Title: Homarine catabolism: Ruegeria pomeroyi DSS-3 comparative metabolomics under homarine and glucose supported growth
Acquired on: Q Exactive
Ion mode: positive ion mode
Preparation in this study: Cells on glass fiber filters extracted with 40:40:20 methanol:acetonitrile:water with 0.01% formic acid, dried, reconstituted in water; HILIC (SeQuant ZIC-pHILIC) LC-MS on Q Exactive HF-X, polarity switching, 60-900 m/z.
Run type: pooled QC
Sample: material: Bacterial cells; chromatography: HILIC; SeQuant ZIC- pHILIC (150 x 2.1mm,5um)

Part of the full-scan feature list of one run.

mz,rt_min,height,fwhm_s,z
100.0398,9.30,1.2e5,4,-
136.0870,9.30,1.2e5,9,-
125.0823,9.30,1.1e5,4,-
152.0820,9.30,1.1e5,4,-
112.0509,9.30,1.1e5,4,-
85.0403,9.30,1.1e5,6,-
111.0921,9.30,1.1e5,4,-
111.0557,9.30,1.0e5,4,-
125.0711,9.30,1.0e5,4,-
141.0659,9.30,1.0e5,5,-
99.0922,9.30,1.0e5,4,-
138.0663,9.30,9.9e4,4,-
151.0974,9.30,8.9e4,4,-
153.0772,9.30,8.9e4,5,-
127.0503,9.30,8.8e4,4,-
76.0764,9.30,8.5e4,4,-
168.0691,9.30,8.0e4,4,-
100.0874,9.30,8.0e4,4,-
159.0764,9.30,7.3e4,5,-
174.0874,9.30,7.3e4,4,-
147.0765,9.30,7.2e4,7,-
113.0461,9.30,7.1e4,4,-
157.0973,9.30,6.5e4,12,-
195.0880,9.30,5.8e4,4,-
114.0553,9.30,5.8e4,5,-
90.0555,9.30,5.6e4,9,-
72.0451,9.30,5.5e4,8,-
85.0515,9.30,5.3e4,4,-
111.0669,9.30,5.0e4,4,-
150.1026,9.30,4.8e4,3,-
119.0827,9.30,4.6e4,5,-
108.0562,9.30,4.3e4,8,-
96.0562,9.30,4.2e4,6,-
155.0872,9.30,3.9e4,18,-
160.0969,9.30,3.9e4,16,-
146.0812,9.30,3.0e4,9,-
142.0864,9.30,2.9e4,12,-
94.5459,9.30,2.9e4,21,-
268.1041,9.30,2.6e4,6,-
188.0920,9.30,2.0e4,16,-
